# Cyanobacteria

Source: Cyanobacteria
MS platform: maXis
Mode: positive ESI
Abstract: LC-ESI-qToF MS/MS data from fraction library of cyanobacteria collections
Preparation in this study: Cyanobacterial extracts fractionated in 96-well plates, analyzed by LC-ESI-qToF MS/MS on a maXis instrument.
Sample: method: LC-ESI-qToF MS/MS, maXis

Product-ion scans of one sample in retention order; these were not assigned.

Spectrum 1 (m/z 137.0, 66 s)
88.5   7
90.5   13
91.0   7
98.0   37
99.5   15
107.0   58
108.5   13
108.7   7
115.0   9
116.0   100
116.5   13
117.0   7
117.0   7
117.5   8
126.0   7
127.5   8
135.0   7
137.1   8

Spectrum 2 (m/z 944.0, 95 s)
46.3   6
153.0   6
273.1   7
510.8   7
688.3   6
688.7   6
757.6   7
776.8   9
786.8   7
819.7   9
828.6   7
857.2   6
865.3   9
941.5   7
944.0   100
944.1   11

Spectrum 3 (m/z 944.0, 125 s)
382.3   7
534.9   5
566.2   7
657.8   8
688.7   6
692.7   6
701.7   5
816.4   6
820.7   6
826.8   8
831.7   8
843.3   7
862.3   6
865.7   6
867.7   6
880.7   6
928.6   7
944.0   100

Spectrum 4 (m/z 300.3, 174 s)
94.0   9
117.1   9
162.0   10
163.1   24
165.1   20
180.0   9
193.1   9
195.1   9
195.1   24
219.1   11
222.1   17
241.1   9
263.7   15
271.2   13
272.2   14
278.0   10
291.4   11
300.3   100

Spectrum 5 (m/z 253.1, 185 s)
53.9   7
118.8   7
142.2   8
148.5   8
149.1   7
161.1   7
165.1   7
193.1   8
193.1   8
207.2   8
220.1   7
233.1   18
234.7   7
235.1   7
243.6   10
251.1   100
253.1   16
253.1   33

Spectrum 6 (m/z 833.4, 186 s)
214.1   3
351.2   3
381.2   8
382.2   3
383.2   6
413.2   17
414.2   11
443.2   100
444.2   22

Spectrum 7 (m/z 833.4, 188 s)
381.2   4
413.2   17
414.2   6
443.2   100
444.2   21

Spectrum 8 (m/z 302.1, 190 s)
90.0   5
122.1   15
137.1   11
140.1   7
186.0   52
188.0   14
204.0   12
213.1   5
242.6   5
243.1   6
257.6   6
261.1   6
261.6   7
279.1   5
281.9   5
283.2   6
300.1   7
302.1   100

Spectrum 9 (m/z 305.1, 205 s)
99.1   8
137.1   9
148.1   9
149.1   9
151.1   10
157.1   10
165.7   10
177.1   13
212.1   9
223.1   9
225.2   9
245.1   13
285.2   13
293.2   10
303.2   11
305.1   100
305.2   15
305.3   9

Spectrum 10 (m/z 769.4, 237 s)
54.4   6
151.1   6
221.6   6
264.4   5
298.2   5
355.2   19
356.2   9
371.2   5
388.2   5
437.2   100
438.2   43
439.2   9
455.2   5
618.4   5
621.3   5
662.7   6
664.3   5
681.9   5

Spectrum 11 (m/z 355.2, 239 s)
146.1   14
147.1   11
189.1   7
240.9   8
243.2   7
255.2   7
277.2   9
285.1   8
288.9   10
295.2   14
296.2   8
297.1   9
324.0   8
337.2   7
353.2   22
353.3   9
355.2   100
355.3   8

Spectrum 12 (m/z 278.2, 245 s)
109.3   6
121.5   6
151.8   6
166.0   6
173.1   8
194.0   7
197.0   6
199.0   6
212.9   7
216.9   9
221.0   6
235.0   13
235.6   6
240.0   7
250.4   6
257.0   6
278.1   7
278.2   100

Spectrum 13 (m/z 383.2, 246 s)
169.0   19
211.1   8
213.1   8
220.9   9
228.1   8
239.1   10
240.1   14
252.1   9
262.9   8
269.1   13
281.0   8
281.1   33
295.1   9
310.2   10
365.2   17
376.5   8
381.2   55
383.2   100

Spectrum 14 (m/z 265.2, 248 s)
71.8   8
97.1   9
110.8   8
121.5   8
138.4   8
150.5   8
183.5   9
187.1   9
208.1   10
225.0   8
229.2   8
232.8   11
237.2   8
247.1   9
250.0   8
263.1   14
263.2   16
265.2   100

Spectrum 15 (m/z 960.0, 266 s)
235.1   13
369.3   9
403.2   10
484.6   10
628.0   10
637.8   11
647.3   10
693.2   9
727.7   10
777.7   9
845.0   9
859.3   10
869.3   10
879.7   15
888.2   10
905.6   9
958.4   10
960.0   100

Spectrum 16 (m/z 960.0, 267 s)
233.2   6
236.1   6
392.5   8
434.9   6
439.2   6
601.1   6
727.2   6
787.7   7
791.3   6
821.9   6
828.8   7
840.0   7
846.1   6
852.8   6
863.2   6
867.6   6
895.9   7
960.0   100

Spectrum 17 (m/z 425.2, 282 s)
170.1   7
173.1   6
197.1   6
224.4   8
227.1   7
233.4   6
253.1   6
288.9   18
293.6   7
321.2   7
323.0   7
330.1   7
347.2   8
362.3   7
367.2   9
367.9   6
423.2   9
425.2   100

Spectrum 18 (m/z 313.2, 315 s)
51.0   8
53.8   8
110.0   7
119.6   7
155.1   8
174.1   9
225.9   7
237.1   8
267.0   10
270.3   9
274.9   9
275.2   7
291.1   8
300.9   7
305.9   9
312.9   8
313.2   20
313.2   100

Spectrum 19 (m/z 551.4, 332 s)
263.1   53
264.1   8
265.2   8
279.2   7
281.1   23
281.2   6
282.1   5
283.1   5
295.2   51
296.2   8
299.2   13
300.2   4
301.2   6
304.2   4
313.2   36
314.2   17
331.2   12
551.4   100

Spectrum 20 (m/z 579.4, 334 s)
147.6   9
206.2   7
207.2   8
238.8   8
247.2   7
279.2   15
301.2   48
302.2   15
307.2   8
313.2   8
321.2   25
326.2   8
341.2   8
437.1   7
547.4   7
576.4   10
579.2   7
579.4   100

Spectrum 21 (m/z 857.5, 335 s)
278.3   3
300.7   5
301.2   100
302.2   23
331.2   3
349.2   4
359.1   5
361.1   4
531.4   4
549.2   4
551.4   5
577.3   5
579.4   12
580.4   10
599.3   5
605.3   4
855.5   4
857.5   41

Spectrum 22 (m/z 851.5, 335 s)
63.4   10
255.0   9
295.2   11
301.2   52
302.2   31
316.1   10
341.1   15
551.4   10
573.3   100
574.3   28
575.3   12
579.4   25
595.3   12
703.0   12
808.0   11
845.5   14
849.5   11
851.5   67

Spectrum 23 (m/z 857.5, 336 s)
91.0   5
109.5   6
264.8   5
301.2   100
302.2   21
303.2   5
313.2   6
317.1   5
469.3   5
497.3   5
574.3   7
579.4   7
580.4   11
585.3   5
601.3   5
823.5   5
829.5   5
857.5   44

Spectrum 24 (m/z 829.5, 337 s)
105.0   6
278.1   5
301.2   17
302.2   6
329.2   6
341.2   6
382.4   5
573.2   6
573.3   100
574.3   27
575.2   6
575.3   13
576.4   6
577.3   6
579.4   18
698.2   6
787.8   5
829.5   7

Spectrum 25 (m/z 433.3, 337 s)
112.0   7
216.3   8
237.1   7
258.9   7
265.1   100
266.1   20
270.1   7
279.2   8
301.2   11
305.1   9
313.2   11
319.1   8
363.2   10
364.1   8
369.2   7
409.1   9
416.3   9
433.3   15

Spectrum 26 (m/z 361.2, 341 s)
157.1   4
193.1   5
208.6   4
235.6   5
251.8   5
259.1   4
259.2   5
270.1   4
271.4   5
279.2   7
300.3   5
307.1   5
309.3   5
316.2   5
331.1   6
347.2   5
361.2   5
361.2   100

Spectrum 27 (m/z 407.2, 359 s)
153.2   7
175.1   6
178.1   6
250.8   7
269.6   7
295.2   6
310.9   6
323.2   6
327.4   8
341.1   7
347.1   7
351.9   8
356.2   7
359.2   7
362.0   6
373.2   7
405.3   36
407.2   100

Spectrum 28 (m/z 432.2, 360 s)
49.3   4
141.0   5
155.0   4
166.1   5
224.1   4
227.0   6
272.1   5
317.2   8
318.8   4
320.3   5
329.1   6
329.8   4
357.1   6
369.2   4
388.2   5
429.2   4
432.2   5
432.2   100

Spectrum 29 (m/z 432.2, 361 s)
66.2   1
215.1   1
217.1   1
223.1   1
224.1   1
225.1   1
278.4   1
301.2   1
331.9   1
334.7   1
376.4   1
389.7   2
391.0   1
414.6   1
415.2   2
430.3   2
431.9   1
432.2   100

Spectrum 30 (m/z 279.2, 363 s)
87.5   3
92.2   3
95.1   3
115.1   3
120.6   3
155.7   3
165.0   3
186.1   3
195.9   4
200.2   3
213.9   3
227.1   3
230.1   3
245.1   3
270.1   3
277.2   12
277.2   3
279.2   100

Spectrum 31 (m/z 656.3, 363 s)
88.1   11
285.1   12
288.9   9
313.1   10
333.2   23
362.2   10
379.2   12
395.2   9
397.2   48
403.9   10
431.1   9
490.3   14
492.2   11
526.2   12
546.2   14
620.3   9
640.3   11
656.3   100

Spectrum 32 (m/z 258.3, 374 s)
58.8   5
64.1   5
106.1   5
107.1   5
139.1   5
163.1   6
164.2   5
182.0   6
188.1   7
189.2   8
207.2   9
209.6   5
217.1   5
237.0   6
256.3   8
256.3   21
258.1   5
258.3   100

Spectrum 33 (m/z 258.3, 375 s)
120.0   8
134.7   7
134.9   6
135.0   8
139.1   6
142.6   6
157.9   8
159.5   8
189.2   9
192.2   8
204.4   7
207.2   8
216.9   6
236.9   9
240.3   10
249.6   6
256.3   31
258.3   100

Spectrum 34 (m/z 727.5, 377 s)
177.1   8
207.1   9
247.1   10
247.2   8
248.1   10
274.1   9
281.1   9
317.2   7
427.0   8
437.2   8
519.2   7
519.8   10
600.8   9
611.1   10
615.8   7
645.3   8
685.3   11
727.5   100

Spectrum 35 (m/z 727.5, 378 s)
211.4   4
224.1   5
241.0   4
274.2   4
303.1   6
310.2   6
399.2   4
406.2   5
461.2   4
503.2   5
584.0   4
600.0   5
603.1   4
606.3   4
647.1   7
671.3   4
698.8   5
727.5   100

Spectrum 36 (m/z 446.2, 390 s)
84.4   3
178.1   3
196.2   3
196.7   2
225.1   3
266.1   3
282.9   3
291.5   3
292.5   3
303.2   3
339.0   3
355.3   3
376.3   2
429.7   3
444.3   3
446.0   3
446.2   4
446.2   100

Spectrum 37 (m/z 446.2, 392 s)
108.0   1
128.2   1
156.4   1
158.9   1
214.1   1
231.1   1
242.2   1
309.1   1
349.6   1
351.9   1
375.2   1
383.2   1
387.2   1
400.5   1
425.0   1
431.2   1
440.1   2
446.2   100

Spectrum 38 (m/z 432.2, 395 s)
177.2   8
209.0   11
226.9   13
228.1   9
291.2   9
307.3   10
319.2   11
331.2   24
335.2   9
351.2   10
352.4   12
353.3   9
371.2   9
386.8   9
390.0   8
396.2   8
429.3   13
432.2   100

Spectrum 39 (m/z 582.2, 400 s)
99.0   8
175.0   9
238.0   13
262.1   14
263.1   8
269.6   9
283.1   9
294.2   8
312.2   13
368.1   10
375.2   8
396.2   12
430.9   8
432.2   27
433.2   11
476.2   9
520.2   11
582.2   100

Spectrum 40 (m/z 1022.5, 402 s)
520.2   100
521.2   44
522.2   82
523.2   21
524.2   6

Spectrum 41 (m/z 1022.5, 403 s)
520.2   100
521.2   43
522.2   79
523.2   26
524.3   7

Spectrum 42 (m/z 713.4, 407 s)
159.0   6
166.1   7
226.9   10
234.1   6
251.2   6
292.9   6
349.1   6
413.3   7
443.9   6
600.4   22
601.4   11
607.5   7
631.7   6
648.8   6
653.4   6
654.8   6
711.4   9
713.4   100

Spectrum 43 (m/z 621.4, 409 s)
119.1   8
193.1   8
235.1   8
255.2   9
270.3   7
287.2   9
296.2   10
297.2   8
349.2   9
362.1   10
503.0   9
543.3   7
544.8   9
549.3   7
569.4   7
570.8   9
585.9   9
621.4   100

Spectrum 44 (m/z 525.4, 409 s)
164.1   3
189.0   4
251.2   4
257.1   4
288.1   3
395.2   4
433.2   4
441.8   3
462.2   3
478.9   4
508.5   3
520.3   4
521.2   4
522.2   100
522.4   6
523.2   61
523.4   4
525.4   5

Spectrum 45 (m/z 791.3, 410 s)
93.4   9
227.0   16
352.0   12
475.3   9
492.8   10
573.8   9
626.2   10
653.9   9
672.8   9
676.3   29
677.3   18
678.3   39
679.2   21
719.3   9
789.3   83
789.5   9
791.3   100
791.5   11

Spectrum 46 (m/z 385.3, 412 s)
127.8   6
128.1   6
135.0   6
215.0   7
230.1   7
291.3   6
297.3   7
310.2   7
311.0   6
324.3   9
328.4   5
330.0   6
341.6   7
342.2   6
383.2   6
385.2   15
385.3   100
385.4   5

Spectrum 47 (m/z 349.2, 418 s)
83.7   6
109.1   6
135.1   7
163.1   6
199.6   6
216.9   8
229.2   6
229.6   6
236.1   6
259.2   9
267.1   7
288.3   6
309.2   7
310.2   7
347.1   7
347.3   6
349.2   100
349.3   8

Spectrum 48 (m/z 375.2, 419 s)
46.0   7
119.1   8
122.1   9
157.1   9
179.1   10
193.2   8
236.0   8
258.9   10
268.2   10
288.9   10
293.2   9
302.5   10
309.2   8
317.2   11
338.9   10
353.2   8
372.4   9
375.2   100

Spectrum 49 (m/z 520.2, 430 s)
233.2   3
244.1   3
279.0   3
287.7   3
339.2   5
445.2   4
456.2   4
459.3   3
460.8   3
461.5   3
474.1   3
480.0   4
481.1   4
484.0   4
498.7   4
518.3   4
518.3   3
520.2   100

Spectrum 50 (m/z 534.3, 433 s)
166.0   3
220.9   3
336.1   3
388.5   3
411.1   3
422.7   3
432.8   3
443.5   3
451.2   3
452.5   3
467.6   3
488.3   3
490.9   4
531.4   11
531.5   4
532.4   4
534.2   3
534.3   100

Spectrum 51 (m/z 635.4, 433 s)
151.7   8
227.0   18
227.0   11
248.1   11
296.2   12
296.2   8
302.2   9
325.2   8
339.3   8
355.2   9
362.1   8
362.9   9
375.2   9
381.3   9
419.6   8
430.8   8
430.9   9
635.4   100

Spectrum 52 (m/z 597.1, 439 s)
133.1   7
156.6   7
234.2   8
286.5   7
297.2   8
307.1   7
311.3   45
312.3   11
353.1   8
421.2   7
444.3   7
458.9   7
461.1   7
486.9   7
579.8   8
595.4   9
596.9   9
597.1   100

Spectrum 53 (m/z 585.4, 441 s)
72.0   4
141.1   5
176.3   4
186.1   4
195.1   4
235.1   5
266.1   4
295.2   5
297.2   4
350.7   4
362.9   4
363.0   4
391.8   4
432.1   5
476.8   4
538.2   5
545.7   4
585.4   100

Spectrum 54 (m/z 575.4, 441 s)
123.1   8
126.1   8
257.1   8
263.2   8
288.8   9
300.9   8
317.5   8
339.3   16
363.1   8
396.1   8
464.6   10
510.8   8
511.2   8
515.3   8
520.8   11
575.1   9
575.2   9
575.4   100

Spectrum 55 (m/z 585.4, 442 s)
257.3   4
267.2   3
268.1   4
296.7   4
298.9   4
307.2   4
340.5   4
350.2   4
422.9   5
447.3   4
483.9   4
512.8   4
521.8   4
524.8   4
528.7   4
539.8   4
546.0   4
585.4   100

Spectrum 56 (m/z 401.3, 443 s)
92.4   9
173.1   7
201.1   9
240.0   9
260.1   7
281.2   12
296.2   7
309.0   11
317.2   8
318.1   8
351.1   9
353.1   9
362.2   11
373.2   7
398.3   8
399.3   21
401.3   100
401.4   7

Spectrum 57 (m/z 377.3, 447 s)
157.1   12
173.1   10
179.1   10
189.2   9
209.0   12
231.0   13
277.2   11
289.4   10
293.2   21
330.9   11
356.4   10
375.3   17
375.3   15
377.1   10
377.2   14
377.2   14
377.3   100
377.3   16

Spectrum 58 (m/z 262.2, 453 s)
98.0   4
116.9   5
148.6   5
172.6   5
180.9   4
181.9   4
184.0   4
194.6   5
195.6   5
199.0   4
208.2   4
212.6   4
215.5   4
232.1   5
237.0   6
237.6   5
262.1   5
262.2   100

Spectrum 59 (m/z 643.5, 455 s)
262.2   3
277.1   3
293.2   2
384.9   3
407.3   3
437.9   3
441.9   2
498.0   3
537.8   3
548.1   2
549.3   2
578.3   3
581.7   3
633.3   2
641.3   2
641.7   2
643.4   4
643.5   100

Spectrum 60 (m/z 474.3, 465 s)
190.2   1
214.1   1
219.1   1
290.3   1
312.5   1
323.9   1
342.9   1
368.8   1
376.8   1
384.8   1
411.1   1
434.4   1
440.3   1
443.3   1
463.2   1
474.3   100
474.4   1
474.4   1

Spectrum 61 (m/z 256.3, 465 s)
98.0   5
113.1   4
133.5   5
134.9   6
163.1   4
171.0   6
179.0   5
187.2   4
187.3   5
198.9   6
199.2   6
214.9   6
215.1   8
215.9   6
241.0   5
242.0   6
256.3   100
256.4   4

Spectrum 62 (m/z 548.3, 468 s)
432.1   1
496.1   1
545.4   2
548.3   100

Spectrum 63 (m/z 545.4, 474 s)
61.9   38
139.1   30
141.1   31
210.1   31
254.2   30
312.4   30
423.3   36
430.9   35
451.5   36
460.2   54
473.8   33
479.3   38
481.3   34
483.3   33
498.5   32
502.0   35
510.0   30
545.4   100

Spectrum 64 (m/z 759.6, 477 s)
245.0   5
288.9   5
294.5   5
304.2   5
325.3   5
353.3   5
367.7   5
418.9   5
429.2   5
524.8   6
534.1   5
561.0   5
635.3   7
674.7   5
691.4   5
691.8   5
693.9   5
759.6   100

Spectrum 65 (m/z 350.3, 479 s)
51.2   8
69.1   9
111.1   8
112.0   10
124.9   8
149.0   8
166.9   9
223.1   10
231.1   16
253.2   9
256.6   9
263.2   8
295.2   18
321.7   9
338.0   9
341.8   9
348.3   10
350.3   100

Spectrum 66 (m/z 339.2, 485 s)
84.8   6
149.0   8
167.0   6
171.0   6
185.3   6
204.1   8
222.1   6
246.5   7
278.6   6
279.2   23
300.0   7
308.7   8
320.4   6
331.2   8
337.3   6
339.2   100
339.3   8
339.4   6

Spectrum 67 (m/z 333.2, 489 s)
50.4   7
79.7   7
105.1   7
137.1   7
217.0   7
261.2   6
273.2   9
285.2   7
289.7   8
293.3   7
306.2   6
313.3   20
314.3   8
322.9   6
327.1   7
331.1   6
333.2   100
333.3   11

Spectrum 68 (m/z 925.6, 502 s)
159.0   7
212.9   10
227.0   12
263.1   7
396.9   7
453.9   7
512.2   7
672.4   7
678.0   9
679.0   8
790.0   9
871.2   8
885.5   7
922.0   100
922.6   7
923.0   32
924.0   13
925.6   7

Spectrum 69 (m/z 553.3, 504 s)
69.3   5
133.1   5
175.2   5
206.3   7
210.9   5
281.0   5
288.9   7
377.1   5
427.9   5
490.2   5
497.9   5
500.9   5
508.8   5
550.3   8
551.3   7
551.3   6
551.4   8
553.3   100

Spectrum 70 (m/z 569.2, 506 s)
119.1   7
227.0   8
228.0   7
264.1   6
288.9   16
290.3   7
292.0   7
362.9   21
366.3   7
382.2   6
430.9   19
461.3   6
475.8   6
524.9   6
567.4   7
569.1   7
569.2   100
569.4   8

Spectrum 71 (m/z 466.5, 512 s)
191.1   10
242.3   8
243.9   8
255.2   12
271.1   9
295.3   9
300.4   8
347.3   8
351.2   11
351.2   11
423.2   9
442.2   12
457.2   9
463.3   10
463.3   11
464.3   16
465.0   8
466.5   100

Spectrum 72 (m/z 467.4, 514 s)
93.2   3
159.0   3
243.3   3
265.2   3
339.3   4
344.2   3
354.9   4
369.6   3
417.6   3
423.2   6
424.2   13
430.9   3
436.3   3
438.6   3
467.3   3
467.4   100
467.5   15

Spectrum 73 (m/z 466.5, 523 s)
135.1   6
233.6   8
283.1   6
311.2   6
339.3   9
348.2   7
376.5   8
390.3   7
398.0   7
427.1   7
432.2   6
440.8   8
442.2   7
447.3   6
464.3   7
466.3   52
466.5   100
466.8   13

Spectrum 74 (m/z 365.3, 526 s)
117.8   5
118.4   4
129.1   4
158.3   4
159.0   18
173.1   5
174.3   5
187.0   5
188.0   4
197.0   4
200.9   4
227.0   7
323.1   5
354.7   4
363.2   7
363.3   9
365.1   9
365.3   100
